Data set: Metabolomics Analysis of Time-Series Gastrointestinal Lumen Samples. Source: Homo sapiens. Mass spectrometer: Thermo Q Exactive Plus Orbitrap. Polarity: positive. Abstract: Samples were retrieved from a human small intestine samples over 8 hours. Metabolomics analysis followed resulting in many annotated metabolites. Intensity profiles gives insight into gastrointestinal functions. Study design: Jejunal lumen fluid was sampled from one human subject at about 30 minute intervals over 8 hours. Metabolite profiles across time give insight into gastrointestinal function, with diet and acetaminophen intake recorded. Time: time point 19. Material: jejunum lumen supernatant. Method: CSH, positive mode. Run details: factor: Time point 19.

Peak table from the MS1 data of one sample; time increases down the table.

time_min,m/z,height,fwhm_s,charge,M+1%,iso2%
3.82,140.0688,1.1e5,4,-,-,-
3.82,160.0151,8.6e4,5,-,-,-
3.83,342.8702,8.9e4,6,-,-,-
3.83,626.3511,1.1e5,3,1,39,-
3.83,410.8577,1.1e5,7,-,-,-
3.84,805.5527,1.2e5,5,-,-,-
3.84,492.8868,9.8e4,3,-,-,-
3.84,243.2442,8.4e4,3,-,-,-
3.85,992.7445,2.9e5,4,1,63,-
3.85,214.1165,1.4e5,6,-,-,-
3.85,508.4593,1.2e5,2,-,-,-
3.86,997.6981,2.2e5,4,1,73,-
3.86,381.2997,1.0e5,3,-,-,-
3.86,361.3287,1.0e5,3,-,-,-
3.87,214.0646,1.3e5,3,-,-,-
3.87,603.4673,1.1e5,2,-,-,-
3.88,502.3463,1.4e5,2,-,-,-
3.88,589.4517,1.3e5,2,-,-,-
3.89,214.0678,1.6e5,9,-,-,-
3.89,1011.6210,1.1e5,2,-,-,-
3.89,547.4043,9.7e4,2,-,-,-
3.90,464.4334,2.1e5,2,-,-,-
3.90,831.5779,1.4e5,9,-,-,-
3.90,230.1413,9.3e4,18,-,-,-
3.90,457.2732,1.7e5,9,-,-,-
3.90,556.8623,1.0e5,11,-,-,-
3.91,506.4225,3.4e5,12,-,-,-
3.92,124.0874,1.2e5,4,-,-,-
3.92,237.0771,1.2e5,11,-,-,-
3.93,159.0272,1.3e5,17,-,-,-
3.93,214.1512,3.5e5,5,-,-,-
3.93,420.4064,1.7e5,3,-,-,-
3.93,197.1682,1.3e5,26,-,-,-
3.93,422.8837,1.0e5,3,-,-,-
3.93,521.4414,1.0e5,3,-,-,-
3.93,144.1390,8.3e4,6,-,-,-
3.94,442.3028,2.4e5,12,-,-,-
3.94,214.9577,1.7e5,9,-,-,-
3.94,213.2285,1.6e5,5,-,-,-
3.95,507.4253,1.1e5,4,-,-,-
3.96,520.4383,2.6e5,12,-,-,-
3.96,232.1149,1.0e5,30,-,-,-
3.99,214.0713,3.3e5,18,-,-,-
3.99,214.1165,1.2e5,7,-,-,-
4.00,214.0678,1.7e5,7,-,-,-
4.00,210.0592,1.3e5,3,-,-,-
4.00,214.0593,1.2e5,16,-,-,-
4.00,160.0317,1.0e5,2,-,-,-
4.02,556.8621,1.0e5,3,-,-,-
4.03,962.6739,2.5e5,3,1,58,-
4.03,196.1804,1.6e5,14,-,-,-
4.03,232.1150,8.1e4,6,-,-,-
4.04,199.1835,8.4e4,6,-,-,-
4.05,164.1369,9.3e4,6,-,-,-
4.07,214.0645,1.1e5,4,-,-,-
4.07,214.1194,9.9e4,3,-,-,-
4.07,200.9529,8.6e4,3,-,-,-
4.07,482.8579,8.3e4,2,-,-,-
4.07,478.8454,9.2e4,5,-,-,-
4.08,214.0294,2.5e5,2,-,-,-
4.09,475.4643,3.1e5,3,1,36,-
4.09,433.4169,3.0e5,3,1,22,-
4.09,294.9401,2.3e5,47,-,-,-
4.09,489.4799,1.8e5,3,1,22,-
4.10,196.1810,1.8e5,16,-,-,-
4.10,346.8823,1.6e5,33,-,-,-
4.10,449.1558,1.1e5,5,-,-,-
4.10,367.3777,9.1e4,5,-,-,-
4.10,434.0185,8.3e4,12,-,-,-
4.10,598.8504,1.4e5,3,-,-,-
4.10,552.1983,1.4e5,3,-,-,-
4.11,356.9108,3.1e5,34,-,-,-
4.11,488.8744,1.9e5,29,-,-,-
4.11,213.2311,1.2e5,4,-,-,-
4.11,178.1346,9.4e4,4,-,-,-
4.12,196.1204,1.0e5,10,-,-,-
4.13,173.0792,1.4e5,14,-,-,-
4.13,158.1910,1.3e5,20,-,-,-
4.13,124.0875,1.1e5,2,-,-,-
4.13,320.2574,2.8e5,48,-,-,-
4.13,354.8960,9.7e4,10,-,-,-
4.14,140.9979,8.4e4,8,-,-,-
4.15,214.0678,1.8e5,4,-,-,-
4.15,414.8700,1.3e5,16,-,-,-
4.15,233.1222,8.5e4,5,-,-,-
4.16,252.0468,2.8e5,15,-,-,-
4.16,517.3461,2.6e5,3,1,30,-
4.16,604.4511,2.6e5,3,1,43,-
4.16,562.4049,2.0e5,3,1,42,-
4.16,618.4669,1.8e5,3,-,-,-
4.16,534.8748,1.6e5,11,-,-,-
4.16,304.2623,1.3e5,5,-,-,-
4.16,198.1775,3.0e5,29,-,-,-
4.16,196.1622,1.6e5,33,-,-,-
4.16,138.0919,1.1e5,2,-,-,-
4.17,196.1184,1.0e5,3,-,-,-
4.17,432.2401,9.2e4,4,-,-,-
4.17,155.1548,8.3e4,2,-,-,-
4.18,218.9207,2.1e5,41,-,-,-
4.18,608.8791,2.0e5,15,-,-,-
4.18,225.2101,1.8e5,34,-,-,-
4.18,239.2258,1.3e5,4,-,-,-
4.19,804.5497,1.7e5,15,1,42,-
4.19,178.1234,1.3e5,19,-,-,-
4.19,215.1058,1.1e5,15,-,-,-
4.19,140.9976,8.5e4,5,-,-,-
4.20,420.8867,3.3e5,33,-,-,-
4.20,530.8627,1.3e5,7,-,-,-
4.20,524.8457,1.0e5,10,-,-,-
4.20,284.9114,9.6e4,4,-,-,-
4.21,352.8991,2.8e5,61,-,-,-
4.21,776.2354,2.0e5,3,1,58,47
4.21,258.1508,1.4e5,13,-,-,-
4.21,140.0688,1.3e5,5,-,-,-
4.21,211.1944,1.2e5,5,-,-,-
4.21,456.8583,1.1e5,6,-,-,-
4.22,398.8991,1.7e5,15,-,-,-
4.22,315.2112,1.4e5,2,-,-,-
4.22,412.8550,8.6e4,9,-,-,-
4.22,187.1270,8.5e4,5,-,-,-
4.22,237.0771,1.2e5,2,-,-,-
4.22,159.0272,1.1e5,9,-,-,-
4.25,198.1803,3.0e5,3,-,-,-
4.25,166.0982,8.6e4,2,-,-,-
4.26,424.8983,1.9e5,33,-,-,-
4.26,232.1151,1.1e5,30,-,-,-
4.26,462.8753,1.0e5,4,-,-,-
4.26,142.1596,9.7e4,5,-,-,-
4.27,239.1496,9.4e4,20,-,-,-
4.27,196.2221,9.1e4,9,-,-,-
4.28,217.1057,1.8e5,12,-,-,-
4.28,198.1962,1.2e5,5,-,-,-
4.28,602.8624,9.1e4,6,-,-,-
4.29,466.8870,1.8e5,26,-,-,-
4.30,214.0604,1.2e5,8,-,-,-
4.30,260.1523,9.5e4,8,-,-,-
4.31,298.2753,1.1e5,14,-,-,-
4.31,340.3589,1.0e5,2,-,-,-
4.31,422.3282,1.6e5,5,-,-,-
4.31,494.4129,1.4e5,9,-,-,-
4.31,415.2129,8.7e4,6,-,-,-
4.32,196.1805,1.7e5,10,-,-,-
4.32,198.1968,1.4e5,3,-,-,-
4.32,199.1814,1.1e5,8,-,-,-
4.32,196.1567,8.5e4,26,-,-,-
4.33,366.3745,3.3e5,28,1,33,-
4.33,350.2556,2.2e5,6,-,-,-
4.33,609.3310,1.8e5,4,-,-,-
4.33,683.3358,1.2e5,3,-,-,-
4.33,488.4329,1.0e5,2,-,-,-
4.34,615.3479,5.1e5,4,1,32,-
4.34,751.3237,2.8e5,3,1,22,-
4.34,450.3598,1.9e5,4,-,-,-
4.34,541.3435,1.7e5,3,-,-,-
4.34,673.3059,1.5e5,2,-,-,-
4.34,501.4279,1.4e5,3,-,-,-
4.34,197.1682,1.4e5,30,-,-,-
4.34,516.4641,1.4e5,3,-,-,-
4.34,281.2682,1.2e5,5,-,-,-
4.34,120.0917,1.2e5,2,-,-,-
4.34,564.3511,1.2e5,2,-,-,-
4.35,677.3189,1.5e5,3,-,-,-
4.35,582.3733,1.4e5,2,-,-,-
4.35,480.3931,2.2e5,2,-,-,-
4.35,472.4744,1.5e5,2,-,-,-
4.35,741.2939,1.3e5,3,-,-,-
4.35,605.3198,1.2e5,2,-,-,-
4.35,215.1514,9.4e4,13,-,-,-
4.36,196.1601,1.6e5,86,-,-,-
4.36,130.1617,1.2e5,4,-,-,-
4.37,198.2362,9.7e4,5,-,-,-
4.38,692.4561,1.2e5,2,-,-,-
4.38,196.2204,1.1e5,22,-,-,-
4.38,140.9980,9.6e4,15,-,-,-
4.38,472.4379,4.0e5,4,1,33,-
4.38,444.4066,2.0e5,4,1,41,-
4.39,427.3799,2.7e5,3,1,36,-
4.39,514.4846,1.1e5,3,-,-,-
4.40,214.0301,4.0e5,5,-,-,-
4.40,449.3616,3.8e5,3,-,-,-
4.40,214.1163,1.5e5,11,-,-,-
4.41,390.3381,3.1e5,3,1,25,-
4.41,442.3557,1.4e5,3,-,-,-
4.41,435.3963,1.4e5,3,-,-,-
4.41,196.1807,1.8e5,15,-,-,-
4.42,352.8990,3.0e5,44,-,-,-
4.43,198.1946,1.0e5,5,-,-,-
4.44,548.4695,1.9e5,10,1,40,-
4.44,214.0639,1.3e5,2,-,-,-
4.44,214.1198,1.1e5,4,-,-,-
4.44,334.2365,1.1e5,5,-,-,-
4.44,215.1058,1.0e5,15,-,-,-
4.45,534.4537,2.3e5,13,1,31,-
4.45,448.3519,1.7e5,16,-,-,-
4.45,457.3096,1.7e5,4,-,-,-
4.45,198.1963,1.5e5,10,-,-,-
4.45,157.9910,8.1e4,24,-,-,-
4.45,214.1096,2.8e5,25,-,-,-
4.45,143.1548,8.2e4,5,-,-,-
4.46,138.0920,8.7e4,6,-,-,-
